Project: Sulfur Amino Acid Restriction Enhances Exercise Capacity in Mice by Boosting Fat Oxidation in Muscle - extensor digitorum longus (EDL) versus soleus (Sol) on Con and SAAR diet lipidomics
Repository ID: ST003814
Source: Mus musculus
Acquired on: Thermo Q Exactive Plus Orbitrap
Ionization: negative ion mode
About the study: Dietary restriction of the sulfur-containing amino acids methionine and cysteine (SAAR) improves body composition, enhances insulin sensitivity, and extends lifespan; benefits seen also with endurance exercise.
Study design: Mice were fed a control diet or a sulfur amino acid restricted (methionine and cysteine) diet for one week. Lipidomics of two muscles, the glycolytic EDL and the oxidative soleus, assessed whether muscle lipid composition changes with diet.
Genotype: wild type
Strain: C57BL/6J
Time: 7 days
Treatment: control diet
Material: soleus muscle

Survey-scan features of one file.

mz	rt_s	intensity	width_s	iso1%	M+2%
870.548	774	3.7e5	17	47	25
794.535	774	2.7e5	13	-	-
634.296	774	1.8e5	8	-	-
764.499	774	1.7e5	17	59	-
486.359	774	1.7e5	10	-	-
924.551	774	1.7e5	13	58	47
831.559	774	1.6e5	18	-	-
800.520	774	1.5e5	6	-	-
835.765	774	1.4e5	7	-	-
791.638	774	1.3e5	42	-	-
780.518	774	1.3e5	10	-	-
515.374	774	1.3e5	8	-	-
241.217	776	2.4e5	106	-	-
890.553	776	1.4e5	14	52	-
255.197	776	1.3e5	93	-	-
565.520	777	2.9e5	14	38	-
617.553	777	1.6e5	11	-	-
550.333	779	4.6e5	10	47	-
652.287	779	4.0e5	8	-	-
779.295	779	2.9e5	13	-	-
658.277	779	2.2e5	8	-	-
687.521	779	2.0e5	6	-	-
786.529	780	1.1e6	13	46	-
856.511	780	8.9e5	10	51	-
411.348	780	4.3e5	13	23	-
651.594	780	2.5e5	21	37	-
778.595	780	2.2e5	31	-	-
938.512	780	2.0e5	8	47	-
966.763	780	1.6e5	26	-	-
874.559	781	3.9e5	12	-	-
611.412	781	1.7e5	11	-	-
997.764	781	1.7e5	21	-	-
709.528	781	1.7e5	12	-	-
912.569	783	1.1e6	11	-	-
535.509	783	5.3e5	12	45	-
779.594	783	3.3e5	24	54	-
737.284	783	2.3e5	8	-	-
830.534	783	2.0e5	10	-	-
537.380	784	9.1e5	11	35	-
430.332	784	8.4e5	10	37	-
776.545	784	6.8e5	12	36	-
623.562	784	2.9e5	12	41	-
807.538	784	2.4e5	12	-	-
328.286	784	2.4e5	7	-	-
790.632	784	1.9e5	39	-	-
710.266	784	1.8e5	7	-	-
638.581	784	1.5e5	28	-	-
745.609	786	5.8e5	18	-	-
510.395	786	5.7e5	8	40	-
685.396	786	3.5e5	15	45	-
607.567	786	3.1e5	14	53	-
803.653	786	2.8e5	8	48	-
621.583	786	2.7e5	8	37	-
725.427	786	1.7e5	7	-	-
633.582	786	1.5e5	15	-	-
381.337	786	1.3e5	11	-	-
919.882	786	1.2e5	6	-	-
709.647	787	1.2e6	8	52	13
461.364	787	1.1e6	11	32	-
521.384	787	9.6e5	10	36	-
777.631	787	6.2e5	10	51	16
902.553	787	5.3e5	12	66	26
747.567	787	5.3e5	6	40	-
760.910	787	4.5e5	11	46	-
424.062	787	3.6e5	8	-	-
605.551	787	3.5e5	28	41	-
739.407	787	3.1e5	10	52	-
732.295	787	2.7e5	11	-	-
663.637	787	2.7e5	7	-	-
861.750	787	2.7e5	12	-	-
487.262	787	2.4e5	10	-	-
663.593	787	2.1e5	24	-	-
725.642	787	2.1e5	10	-	-
282.280	787	2.0e5	12	-	-
347.153	787	1.9e5	8	-	-
989.832	787	1.6e5	6	-	-
753.672	787	1.6e5	6	-	-
975.817	787	1.6e5	7	-	-
723.042	787	1.5e5	7	-	-
671.416	787	1.5e5	15	-	-
878.553	787	1.4e5	6	-	-
796.594	787	1.4e5	36	-	-
944.563	788	9.8e5	14	60	-
737.538	788	9.1e5	11	49	42
918.586	788	6.2e5	10	49	-
838.516	788	6.0e5	14	-	-
797.534	788	3.3e5	8	49	-
775.619	788	3.2e5	30	55	-
908.600	788	2.4e5	10	53	-
762.233	788	2.3e5	7	-	-
653.573	788	2.2e5	8	-	-
600.330	788	2.1e5	8	-	-
426.059	788	1.5e5	7	-	-
947.911	788	1.5e5	10	-	-
655.421	790	1.1e6	10	40	13
519.478	790	5.2e5	10	-	-
794.535	790	4.9e5	11	55	-
787.619	790	4.2e5	12	-	-
551.540	790	4.1e5	12	-	-
808.491	790	3.4e5	8	63	-
950.767	790	2.2e5	15	-	-
908.520	790	2.1e5	8	-	-
648.248	790	1.8e5	12	-	-
813.636	790	1.8e5	10	-	-
448.244	790	1.5e5	6	-	-
751.646	790	1.4e5	29	-	-
975.943	791	1.1e6	8	67	22
683.607	791	6.1e5	11	48	-
808.549	791	6.0e5	10	48	-
639.443	791	5.8e5	11	56	-
686.478	791	5.1e5	18	42	-
744.289	791	4.5e5	10	-	-
654.303	791	3.9e5	10	-	-
788.623	791	3.6e5	8	-	-
773.638	791	3.2e5	12	-	-
588.478	791	3.2e5	10	-	-
991.936	791	3.1e5	10	75	-
807.632	791	2.9e5	14	-	-
284.260	791	2.8e5	11	-	-
801.636	791	2.3e5	28	-	-
770.534	791	2.2e5	8	-	-
900.574	791	2.2e5	17	-	-
612.272	791	2.0e5	8	-	-
745.962	791	1.8e5	12	-	-
540.276	791	1.7e5	11	-	-
817.664	791	1.7e5	4	-	-
752.579	791	1.6e5	54	-	-
488.257	791	1.6e5	6	-	-
821.645	791	1.5e5	29	-	-
389.308	791	1.4e5	10	-	-
855.683	791	1.3e5	7	-	-
924.573	792	9.1e5	8	54	-
750.305	792	7.9e5	8	30	-
967.879	792	5.2e5	10	83	33
825.631	792	4.6e5	21	43	-
939.849	792	3.7e5	11	66	-
839.519	792	3.5e5	15	69	-
981.769	792	3.2e5	12	79	31
771.625	792	2.5e5	11	74	-
977.796	792	1.9e5	10	-	-
720.193	792	1.9e5	12	-	-
710.478	792	1.8e5	11	-	-
816.654	792	1.7e5	7	-	-
595.567	792	1.6e5	6	-	-
938.555	792	1.5e5	7	-	-
451.290	792	1.3e5	6	-	-
949.765	794	3.4e5	12	-	-
745.947	794	2.1e5	12	46	-
645.580	794	2.1e5	7	-	-
743.979	794	2.1e5	12	-	-
407.283	794	2.0e5	10	-	-
718.964	794	1.7e5	6	-	-
818.609	794	1.6e5	12	-	-
439.358	794	1.6e5	17	-	-
860.545	795	4.0e5	11	-	-
744.266	795	3.4e5	15	60	-
841.598	795	3.4e5	10	59	-
808.632	795	1.4e5	14	-	-
846.549	797	8.6e5	8	58	-
479.374	797	6.9e5	10	30	-
740.499	797	5.4e5	8	51	36
549.416	797	4.8e5	10	42	-
896.563	797	4.6e5	17	50	22
367.322	797	4.1e5	10	-	-
800.546	797	3.5e5	17	55	-
790.515	797	3.3e5	12	58	40
690.508	797	2.9e5	10	-	-
772.491	797	2.1e5	7	62	-
774.571	797	2.0e5	8	-	-
763.866	797	1.9e5	7	-	-
765.208	797	1.6e5	7	-	-
531.405	797	1.3e5	15	-	-
899.566	798	1.8e5	8	-	-
612.414	798	1.6e5	14	-	-
493.263	799	7.1e5	8	34	-
824.545	799	5.6e5	12	53	-
519.348	799	3.8e5	11	45	-
425.364	799	3.5e5	10	-	-
670.574	799	2.6e5	8	-	-
659.513	799	2.2e5	10	-	-
579.336	799	2.1e5	10	-	-
693.603	799	1.7e5	35	64	-
893.609	799	1.6e5	7	-	-
525.452	799	1.5e5	17	-	-
812.544	801	8.2e5	14	47	-
667.600	801	6.1e5	11	39	-
842.497	801	4.1e5	8	60	-
920.561	801	3.5e5	10	63	-
924.598	801	1.9e5	6	-	-
609.437	801	1.8e5	11	-	-
547.509	802	3.9e5	15	36	-
611.411	802	3.4e5	17	-	-
643.556	802	2.3e5	11	-	-
612.521	802	1.7e5	8	-	-
994.578	802	1.6e5	6	-	-
787.594	804	1.2e6	12	51	13
619.567	804	1.0e6	15	50	-
858.565	804	7.7e5	11	-	-
787.657	804	3.1e5	47	49	-
757.611	804	2.6e5	21	-	-
